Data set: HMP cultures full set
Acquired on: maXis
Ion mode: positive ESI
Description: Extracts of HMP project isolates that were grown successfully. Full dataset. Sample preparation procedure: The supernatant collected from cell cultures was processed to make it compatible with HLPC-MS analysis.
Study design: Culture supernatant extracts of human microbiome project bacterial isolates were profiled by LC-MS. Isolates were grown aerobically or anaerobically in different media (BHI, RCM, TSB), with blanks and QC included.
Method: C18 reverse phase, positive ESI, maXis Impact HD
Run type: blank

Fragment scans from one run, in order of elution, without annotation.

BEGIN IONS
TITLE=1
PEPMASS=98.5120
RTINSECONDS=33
77.0007 12
77.9999 15
81.0708 11
86.0076 7
87.0045 100
90.9459 8
96.0100 57
END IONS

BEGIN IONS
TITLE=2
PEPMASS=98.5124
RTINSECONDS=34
76.9797 17
78.0013 11
86.0064 16
87.0044 100
88.9574 7
90.9494 12
96.0095 97
END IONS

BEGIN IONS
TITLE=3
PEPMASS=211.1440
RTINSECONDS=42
114.0919 18
125.9876 8
150.9420 13
151.1088 7
153.0668 8
153.0880 11
154.0479 9
168.9223 5
176.9854 12
181.0410 13
191.9287 10
195.1470 9
211.1411 100
END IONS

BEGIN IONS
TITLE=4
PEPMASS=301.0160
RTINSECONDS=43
85.0697 7
107.0590 5
124.0870 7
130.9970 9
133.1078 11
137.0955 6
146.8955 7
168.0557 6
169.0398 6
184.0706 6
185.0854 6
186.0906 38
187.0970 7
192.9073 6
207.9873 9
221.0602 100
223.0491 7
237.0849 7
258.0287 7
265.1269 7
277.0253 6
281.9737 6
END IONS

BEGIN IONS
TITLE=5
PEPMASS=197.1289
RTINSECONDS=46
109.0540 9
123.0843 10
126.9556 9
136.9490 10
137.0501 15
144.9567 14
145.9655 15
152.9222 9
154.0718 12
155.0293 12
155.9648 9
156.0298 11
156.9869 9
158.9297 12
162.9440 13
167.9016 12
169.1394 11
170.1287 14
174.9808 9
183.0809 10
191.0212 10
197.1301 100
END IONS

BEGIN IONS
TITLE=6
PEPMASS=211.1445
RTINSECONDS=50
84.9617 66
107.0834 43
111.0415 64
112.1239 52
116.0044 61
132.0443 59
138.1281 43
154.0667 50
158.0442 100
166.9483 50
177.1104 43
183.9995 57
186.9677 55
END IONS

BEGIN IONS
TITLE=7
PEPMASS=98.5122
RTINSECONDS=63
86.0090 13
87.0042 20
96.0091 100
96.0948 14
96.9981 13
END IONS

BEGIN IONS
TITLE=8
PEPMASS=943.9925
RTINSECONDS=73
380.9826 4
388.9996 3
424.4024 3
445.8619 2
457.8300 2
513.2165 2
539.7823 2
546.9366 2
550.3813 2
586.7572 2
601.8238 2
634.8005 2
665.8865 3
708.8313 4
721.7953 2
744.2198 3
766.8140 2
782.7640 2
785.4614 3
924.0417 2
940.9633 2
943.9889 100
END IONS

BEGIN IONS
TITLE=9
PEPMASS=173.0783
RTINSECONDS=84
84.9632 9
88.0152 5
90.0549 7
102.9710 9
117.0406 12
125.0974 7
126.9703 11
127.0743 6
131.9741 10
132.0042 16
138.9455 14
144.9684 11
150.0159 22
150.0476 9
155.0033 10
155.1056 6
161.0613 9
161.0722 11
167.9518 9
173.0764 100
END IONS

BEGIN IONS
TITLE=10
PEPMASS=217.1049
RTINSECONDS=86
81.0711 7
97.0062 9
125.0207 8
129.0547 5
136.9201 6
151.9262 5
154.9909 4
173.0170 7
174.9763 11
176.9699 7
177.1279 7
183.1109 5
192.9656 7
195.0099 19
199.0280 7
199.0953 5
200.0836 5
201.1122 7
203.0197 5
207.0190 7
211.0179 5
217.1039 100
END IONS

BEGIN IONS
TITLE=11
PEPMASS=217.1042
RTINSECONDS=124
100.9915 10
128.9247 11
133.9289 7
146.9931 6
150.0520 10
175.9582 9
177.0040 8
188.1237 9
188.9584 12
193.9498 6
194.1070 15
201.1019 9
207.0556 8
214.9297 4
217.1035 100
END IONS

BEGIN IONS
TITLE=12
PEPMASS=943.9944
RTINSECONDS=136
80.9485 8
173.0248 8
195.0980 9
251.9569 7
337.1655 10
350.7869 7
351.8243 8
376.3976 7
392.9938 12
418.3810 10
434.8220 8
464.1196 7
515.0247 7
581.7612 9
614.2629 9
618.7734 11
678.6786 12
680.8094 9
746.5886 10
911.2512 7
940.9803 15
943.9931 100
END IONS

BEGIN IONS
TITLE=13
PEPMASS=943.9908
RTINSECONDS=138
175.0249 4
236.9873 4
252.1452 5
292.8767 3
343.8763 5
348.9388 5
362.8420 7
411.2095 6
413.4383 5
468.1358 5
500.8906 4
581.9646 6
647.1442 5
649.8499 5
651.0253 4
692.8816 4
720.9337 4
791.7327 4
818.0087 3
833.6915 3
941.0087 3
943.9894 100
END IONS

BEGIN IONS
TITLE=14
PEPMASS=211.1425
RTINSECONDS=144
81.0682 7
86.0925 11
93.0638 8
102.9661 9
107.0693 12
114.0906 10
123.0969 10
126.0418 10
147.0521 12
149.0605 9
149.1308 6
167.0194 10
170.9119 8
172.9549 10
173.9838 7
179.0343 8
183.1470 19
186.9421 5
211.1455 100
END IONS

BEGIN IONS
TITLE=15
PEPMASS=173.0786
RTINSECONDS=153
84.9613 19
88.0124 6
90.9050 10
97.0657 10
104.0052 19
108.9887 14
121.0053 12
131.9303 5
132.0047 20
132.9572 6
150.0155 100
151.9321 11
154.9617 8
161.0328 9
167.9516 8
173.0810 19
END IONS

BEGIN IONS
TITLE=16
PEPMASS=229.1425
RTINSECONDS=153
100.9402 6
107.0796 7
128.9488 6
136.1232 5
141.9923 10
148.1207 7
177.0096 6
181.0984 8
186.9379 7
186.9586 17
210.9601 10
211.0258 15
216.9780 9
229.1400 100
END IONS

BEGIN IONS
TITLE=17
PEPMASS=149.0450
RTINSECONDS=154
75.0238 10
79.0032 10
80.9896 12
90.8878 8
105.0738 12
115.0055 10
122.0200 14
125.1349 9
132.0035 12
133.0118 43
135.0376 10
149.0464 100
END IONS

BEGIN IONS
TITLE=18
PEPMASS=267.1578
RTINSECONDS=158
89.0590 7
99.0761 6
112.0479 8
123.0871 7
148.9613 6
151.0768 8
169.0565 5
169.1209 7
171.0630 4
177.0978 7
184.9498 7
191.1094 9
211.0083 6
226.0557 7
230.0897 6
233.1675 6
267.1554 100
END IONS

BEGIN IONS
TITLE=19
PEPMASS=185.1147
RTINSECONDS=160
75.0246 6
84.9624 5
93.0340 6
95.0142 5
114.9583 5
125.0603 7
133.9826 6
142.9642 11
143.9654 7
144.0411 6
145.1092 10
160.9937 6
163.1194 5
164.9782 7
166.9615 5
167.1050 7
168.0620 6
171.0558 6
178.9771 6
178.9974 5
183.0353 7
185.1157 100
END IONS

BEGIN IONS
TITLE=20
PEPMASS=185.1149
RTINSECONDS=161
90.9489 12
105.9368 8
115.9631 19
117.0307 9
121.0694 7
122.9137 11
125.1008 7
131.9700 9
141.0880 9
143.0573 10
143.9974 8
163.0980 9
164.1220 12
168.0305 7
169.0365 11
169.0851 10
169.9598 9
171.0113 7
172.9998 10
174.9633 13
179.9998 11
185.1151 100
END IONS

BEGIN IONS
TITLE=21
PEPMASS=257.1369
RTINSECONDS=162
83.0861 13
97.0658 11
120.9542 7
121.0349 9
143.0701 14
149.0138 5
153.1259 8
154.9979 4
155.0643 9
162.0611 10
182.0154 7
190.1425 8
196.1486 14
197.0514 11
198.9864 6
199.0921 6
234.9423 7
245.0676 9
252.9484 7
257.1332 100
END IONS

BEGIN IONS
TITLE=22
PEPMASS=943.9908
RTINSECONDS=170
83.0201 5
144.0629 6
156.0811 5
234.0369 6
280.1030 4
281.1367 5
318.8275 5
349.1856 5
408.8802 5
421.4990 7
444.0453 9
602.0360 7
632.7765 5
769.8549 6
785.7363 5
819.9861 6
831.0349 10
850.8159 5
869.0737 5
937.9495 14
940.9885 5
943.9910 100
END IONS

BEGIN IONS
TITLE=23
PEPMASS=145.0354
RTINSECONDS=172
80.9940 10
81.0319 6
84.9530 12
85.0399 10
104.0089 13
118.9645 5
122.0193 100
122.0481 38
123.9528 5
124.0176 8
124.0412 11
126.0568 6
130.0217 12
142.0372 9
END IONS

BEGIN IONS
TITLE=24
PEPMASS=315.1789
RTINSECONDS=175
132.9649 5
148.0483 8
171.0155 8
185.0432 10
198.0651 8
215.0682 8
221.1142 5
233.1001 8
237.0281 5
243.0441 8
255.0737 6
271.1732 8
275.0743 9
284.2151 10
295.9641 4
299.1462 6
315.1783 100
END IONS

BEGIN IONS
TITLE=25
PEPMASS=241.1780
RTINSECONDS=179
97.1067 14
109.1073 14
113.0469 7
115.0036 9
125.0547 12
130.0634 10
167.1455 9
172.0988 13
173.1181 8
174.9881 12
177.1239 10
183.1063 10
185.0235 11
202.0633 17
207.0665 14
209.0778 10
217.0557 12
220.9242 14
241.1788 100
END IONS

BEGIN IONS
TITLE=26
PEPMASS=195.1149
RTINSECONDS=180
99.0433 6
112.0760 7
125.0281 6
135.0442 5
135.0729 8
137.0940 15
149.0707 8
163.0359 20
165.0386 8
167.0213 7
177.1093 13
188.9267 8
195.1140 100
END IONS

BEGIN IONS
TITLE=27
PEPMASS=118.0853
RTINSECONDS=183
75.0091 10
78.9815 9
94.0008 11
100.1128 7
113.9632 9
118.0844 100
END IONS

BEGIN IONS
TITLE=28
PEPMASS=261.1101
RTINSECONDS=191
82.0293 11
86.9759 7
149.0073 5
167.0410 10
179.9446 10
186.9910 9
195.9877 8
200.9433 11
204.9930 6
208.8232 4
215.0236 6
221.0298 6
226.1509 7
261.1100 100
END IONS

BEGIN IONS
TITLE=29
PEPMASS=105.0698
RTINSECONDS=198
86.0956 5
95.0511 4
99.0017 10
105.0698 100
END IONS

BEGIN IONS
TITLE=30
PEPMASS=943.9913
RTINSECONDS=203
121.0830 6
245.0349 7
267.0076 9
331.7742 9
338.0014 8
350.9006 8
401.7613 7
410.3229 9
422.8599 7
427.0279 8
445.0086 9
451.1136 8
526.7665 8
533.2197 8
570.3566 10
718.7928 18
816.9067 8
841.9977 7
862.4501 7
872.9263 7
910.4272 8
943.9921 100
END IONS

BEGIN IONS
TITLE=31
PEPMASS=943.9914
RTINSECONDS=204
127.1195 8
242.1053 13
299.1530 9
357.9482 10
375.0349 13
406.0112 9
421.2120 10
426.9341 10
456.7613 10
484.6873 10
494.8640 9
516.9263 11
518.8151 10
551.8025 11
559.0320 13
594.5783 10
664.9474 14
685.8290 11
686.2552 11
756.8983 9
808.8058 11
943.9902 100
END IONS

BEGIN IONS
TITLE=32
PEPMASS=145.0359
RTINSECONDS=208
84.9593 25
85.9663 7
97.0647 8
102.9713 7
104.0091 16
121.9647 9
122.0191 100
123.9990 7
124.0129 10
127.0347 5
131.0423 10
138.9875 10
END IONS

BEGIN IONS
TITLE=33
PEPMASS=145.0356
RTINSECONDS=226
78.9975 13
85.0412 11
85.0540 9
103.0607 5
104.0062 9
106.0140 9
119.0049 10
122.0198 100
140.0240 12
END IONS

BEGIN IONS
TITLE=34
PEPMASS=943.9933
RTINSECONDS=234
149.0154 10
211.0291 13
245.0785 9
254.8374 10
277.1035 10
292.1567 15
335.0829 10
373.9094 14
440.9734 10
467.4548 9
485.4577 11
544.0370 9
601.3607 15
641.2948 9
675.4201 8
688.7373 9
732.8372 11
740.8517 9
758.8040 9
826.9235 9
847.4803 9
943.9934 100
END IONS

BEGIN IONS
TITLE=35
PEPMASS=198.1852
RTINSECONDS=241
74.9291 6
86.0593 5
113.0362 9
115.9573 11
117.9458 7
127.0464 12
128.1177 11
130.9671 6
141.1238 9
149.0309 8
153.0649 6
154.0756 7
158.0219 14
158.9732 6
159.0959 7
164.0402 12
165.0842 6
169.0694 7
181.0780 6
192.0027 6
192.9546 8
198.1844 100
END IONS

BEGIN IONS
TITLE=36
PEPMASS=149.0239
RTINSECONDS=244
88.9537 9
90.9032 7
90.9807 9
96.9892 5
121.0381 10
122.0164 7
132.0035 20
132.0552 12
133.0445 13
149.0235 100
END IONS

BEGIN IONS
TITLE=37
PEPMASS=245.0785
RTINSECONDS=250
97.9912 9
124.0851 9
135.0529 5
169.0070 7
173.0435 7
186.1371 5
204.0147 9
217.1346 4
221.0386 10
222.0116 6
226.0431 7
245.0784 100
END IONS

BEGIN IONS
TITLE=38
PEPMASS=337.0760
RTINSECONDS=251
116.9914 7
132.0175 9
133.1043 8
147.1117 11
151.0348 13
152.8854 9
169.0085 9
178.9632 9
197.9952 8
198.9803 8
211.0861 8
218.8653 7
232.8416 7
267.9132 15
276.8807 9
286.9084 11
292.9278 10
298.9095 9
309.0571 8
331.1269 9
335.2159 9
337.0782 100
END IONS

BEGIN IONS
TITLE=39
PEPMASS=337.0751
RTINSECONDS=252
88.9549 2
116.0007 2
126.0512 1
147.1137 2
176.9896 2
197.0431 2
206.9062 2
217.1212 2
272.8994 2
277.2156 2
279.1502 2
280.0468 2
280.2093 2
282.8699 2
293.0558 2
296.3321 2
299.0634 3
322.1897 2
334.0373 2
335.1873 2
335.2188 2
337.0745 100
END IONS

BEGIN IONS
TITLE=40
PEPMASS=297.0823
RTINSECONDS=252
91.0544 16
173.0032 18
192.1444 18
192.9810 39
207.0316 24
209.0110 42
210.0908 18
210.9970 32
224.0293 18
225.0437 84
227.0298 25
248.9891 25
250.9923 20
265.0151 39
266.0222 20
266.9975 100
267.9922 28
281.0531 58
282.0526 25
283.0314 99
284.0463 26
294.8949 22
END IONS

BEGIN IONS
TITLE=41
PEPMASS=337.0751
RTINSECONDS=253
109.0990 2
121.1007 2
123.0643 3
123.1169 2
124.0212 2
148.9029 2
174.9775 2
181.0822 3
187.0305 2
190.9926 3
218.0103 5
251.9574 3
275.9471 3
294.9519 3
294.9940 2
295.2734 2
299.0667 5
315.9400 2
319.1486 2
335.2047 3
335.2655 2
337.0758 100
END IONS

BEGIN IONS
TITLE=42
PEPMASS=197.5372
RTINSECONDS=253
93.0299 7
106.9867 6
109.0680 8
130.0108 11
132.9709 12
139.0794 8
151.0264 6
152.0152 7
156.9634 6
161.0138 8
167.0783 6
172.0897 13
173.1371 17
174.1321 8
174.9683 8
175.9723 8
176.9740 8
186.0304 100
188.0306 11
195.0342 37
195.1648 7
196.0271 7
END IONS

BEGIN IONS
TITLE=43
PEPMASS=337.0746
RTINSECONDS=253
74.9304 9
97.1017 11
97.9938 9
143.0006 15
151.9758 9
175.0304 12
184.9034 10
197.0822 9
197.1095 14
197.9506 11
203.0035 11
207.9311 10
219.0939 9
225.0336 17
228.0272 8
244.9348 10
245.0793 11
255.9817 9
264.0396 10
295.1133 9
302.1016 10
337.0750 100
END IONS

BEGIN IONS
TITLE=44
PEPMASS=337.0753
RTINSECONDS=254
84.9609 10
115.0750 8
171.0558 10
189.1634 12
195.0985 12
205.0134 8
207.0351 11
207.1711 7
211.0963 8
246.9455 8
247.1159 13
253.9595 11
257.8882 8
265.0740 7
273.9744 9
277.1810 12
299.0356 8
311.1378 8
317.2182 8
335.1288 12
335.2180 28
337.0760 100
END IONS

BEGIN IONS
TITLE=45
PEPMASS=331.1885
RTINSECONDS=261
118.0896 4
127.0059 6
146.0599 5
159.0647 6
166.9985 6
171.0359 4
191.0160 4
198.1138 5
217.1149 6
220.1062 7
235.1132 5
245.0851 6
245.1247 5
260.1251 6
261.1290 5
276.1552 37
277.1567 4
307.0764 4
311.1526 5
329.1250 6
329.2122 9
331.1882 100
END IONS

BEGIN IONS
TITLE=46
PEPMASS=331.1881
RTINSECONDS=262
76.9968 7
80.9481 4
81.9596 5
123.0899 6
128.9220 4
159.0060 4
161.0791 8
202.1223 7
203.1302 7
215.1413 8
225.1515 4
228.9683 9
241.1460 4
260.1280 4
273.1549 7
276.1600 24
281.9655 4
291.1935 4
295.0791 4
295.2355 5
299.1358 6
331.1888 100
END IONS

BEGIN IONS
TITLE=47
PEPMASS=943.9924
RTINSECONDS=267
172.0349 8
245.0126 14
303.1181 11
309.9768 13
367.1669 13
384.8396 11
388.4067 13
407.1481 8
433.3040 10
443.4913 12
466.8544 11
467.9284 9
526.9272 10
545.8860 8
631.4213 11
639.0226 8
724.9849 8
730.7258 9
732.8260 11
820.9404 9
928.4536 9
943.9906 100
END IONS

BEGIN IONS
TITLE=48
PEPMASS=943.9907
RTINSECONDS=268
172.0695 12
174.9995 12
206.2502 9
226.9255 12
232.9327 12
313.2482 10
338.0360 8
339.2155 9
376.1653 11
433.0934 9
468.8879 10
505.8829 10
520.7652 10
582.9322 8
616.0562 9
676.4615 14
743.5208 9
744.6952 11
797.7061 15
855.9965 13
937.0339 10
943.9872 100
END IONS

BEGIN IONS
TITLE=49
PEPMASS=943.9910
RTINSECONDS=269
161.0048 8
225.1230 6
248.0311 11
299.0625 9
317.0581 6
325.7666 8
333.9342 6
379.9739 11
403.8476 7
405.1761 6
411.9821 6
437.4019 10
474.9443 7
529.2828 6
537.0353 7
569.6881 6
642.4443 10
690.6082 8
825.8308 12
841.7739 8
849.1293 8
943.9910 100
END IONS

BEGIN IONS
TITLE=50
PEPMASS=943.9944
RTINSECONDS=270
185.9201 7
189.9837 10
281.1381 10
324.1010 12
338.9993 8
351.9625 8
404.2088 8
423.4922 11
512.6618 7
532.7380 8
582.9430 7
588.7605 7
593.9910 7
619.6863 7
621.7619 8
639.9806 7
656.1327 11
667.6989 9
843.6943 8
905.0630 8
922.0087 7
943.9883 100
END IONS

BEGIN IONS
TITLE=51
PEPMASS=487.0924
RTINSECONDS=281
133.0747 4
174.8739 3
204.0200 4
207.0540 6
209.0261 4
211.0743 4
217.0738 4
225.0582 3
228.0390 3
269.9829 4
278.8683 4
299.0619 4
309.2542 4
353.9488 3
371.0115 3
378.9918 4
417.1871 4
420.3745 4
433.0486 3
434.8385 4
485.1358 4
487.0925 100
END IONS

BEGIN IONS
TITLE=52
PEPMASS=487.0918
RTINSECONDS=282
152.9277 2
169.0077 2
227.0612 3
239.0594 2
289.8824 2
306.0076 2
314.9246 2
322.0606 3
326.7500 2
327.0055 2
348.0271 2
367.0384 3
368.9232 2
369.9120 2
371.0449 2
383.4333 2
398.8427 2
405.1700 2
410.8375 3
475.6623 3
481.8525 3
487.0937 100
END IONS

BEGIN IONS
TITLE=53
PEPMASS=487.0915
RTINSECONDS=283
103.0365 9
136.9218 7
220.0155 8
236.9062 8
242.9628 7
270.0111 6
287.0551 10
289.1393 8
298.9802 11
302.9397 10
312.9431 9
317.0003 9
326.9356 6
333.8248 7
345.0410 6
375.3100 9
392.9683 10
411.0957 7
421.8366 6
425.1987 10
480.9835 6
487.0941 100
END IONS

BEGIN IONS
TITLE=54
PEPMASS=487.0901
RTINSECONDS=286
135.0848 8
204.9935 6
214.0095 8
218.8703 9
228.0098 9
303.1169 7
303.7726 10
312.9065 11
326.9783 7
333.1366 6
344.1867 7
344.8451 6
355.2075 9
361.8720 6
362.9227 8
372.9796 7
395.0033 8
398.3775 7
425.0765 7
464.0238 9
485.1107 12
487.0924 100
END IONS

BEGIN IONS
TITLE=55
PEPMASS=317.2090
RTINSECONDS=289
84.9606 8
188.1120 4
192.0222 8
198.9338 8
206.8920 6
214.9880 4
225.0414 11
226.0348 5
250.9267 7
274.9313 6
274.9940 7
276.9588 7
285.9922 5
287.0387 6
295.8853 5
302.1405 5
315.2074 8
317.2074 100
END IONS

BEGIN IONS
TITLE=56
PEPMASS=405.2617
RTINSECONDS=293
97.9908 3
115.0331 4
115.9996 3
123.0405 3
125.0727 5
149.0264 4
184.8810 4
194.9912 4
203.0485 3
218.0894 3
232.0614 4
238.9563 4
253.0874 3
270.8774 3
275.1098 5
293.1385 6
317.1937 3
332.8745 3
339.9474 3
369.0816 4
373.0705 4
405.2604 100
END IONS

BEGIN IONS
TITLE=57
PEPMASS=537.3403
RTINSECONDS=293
131.0021 6
132.9325 5
135.0829 4
155.0726 4
158.9756 6
186.0795 5
188.9523 4
225.0671 4
257.0052 4
264.9598 5
295.1037 4
296.9716 5
318.8007 5
394.8069 4
400.9399 4
408.7701 4
420.9580 4
429.0108 6
465.8945 5
495.1370 6
498.5779 5
537.3368 100
END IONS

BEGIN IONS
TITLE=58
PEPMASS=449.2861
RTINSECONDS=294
127.0384 16
130.9995 15
164.9892 29
207.0311 56
209.0376 16
223.0625 100
224.0589 22
225.0444 93
243.9264 27
259.9079 20
271.8841 17
293.0661 16
303.9857 17
324.9844 17
326.9579 15
343.0096 20
358.9750 20
359.0269 52
360.0290 15
407.9407 16
415.0229 15
426.2993 16
END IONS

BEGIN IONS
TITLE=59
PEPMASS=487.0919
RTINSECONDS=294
131.0323 4
158.9935 3
165.0950 3
168.0421 5
170.8516 4
210.9615 3
225.0608 3
229.0342 4
233.0712 3
246.9692 4
265.1164 4
269.8718 5
279.9302 6
281.9534 3
296.8763 4
310.9172 3
364.3896 4
368.3932 5
368.4352 3
380.0388 4
485.1215 7
487.0905 100
END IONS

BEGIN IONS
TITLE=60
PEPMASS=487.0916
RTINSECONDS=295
80.9505 10
97.0983 10
139.8853 10
166.9768 14
191.8691 12
205.0506 7
248.8400 10
250.9295 11
254.0200 9
265.1105 8
267.8383 8
276.9251 9
277.0022 8
287.9983 12
355.3952 11
419.1760 8
423.0245 10
434.8851 7
454.2747 10
463.0847 8
463.8642 8
487.0946 100
END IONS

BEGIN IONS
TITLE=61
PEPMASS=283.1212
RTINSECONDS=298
93.0771 13
153.1239 14
174.0421 11
177.0138 15
183.0665 13
190.1597 14
191.0020 28
194.9722 12
195.1276 13
207.0328 27
209.0169 18
210.0130 20
223.0646 78
224.0510 19
225.0435 100
226.0421 54
227.0237 48
232.0095 12
241.0508 16
241.0769 32
260.1275 14
260.9357 11
END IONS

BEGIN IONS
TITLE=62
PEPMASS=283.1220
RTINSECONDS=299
101.0610 8
161.1338 8
185.9052 8
190.9473 7
191.0006 26
204.0204 8
207.0305 20
209.0133 19
211.0089 7
221.0117 8
223.0625 67
225.0436 100
225.0818 10
226.0459 35
227.0179 11
227.0386 16
228.0479 7
241.0755 27
244.9944 7
255.9717 7
257.8900 8
266.1116 7
END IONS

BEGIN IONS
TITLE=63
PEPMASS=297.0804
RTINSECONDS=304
75.0387 40
191.0029 25
192.9871 45
196.9748 31
205.0180 38
209.0154 27
223.0248 36
225.0445 100
227.0232 32
241.0923 24
243.1150 29
248.9858 46
265.0197 46
267.0001 99
267.0484 24
268.0020 31
268.9789 67
277.2231 24
281.0506 57
282.0500 46
283.0378 50
284.0309 48
END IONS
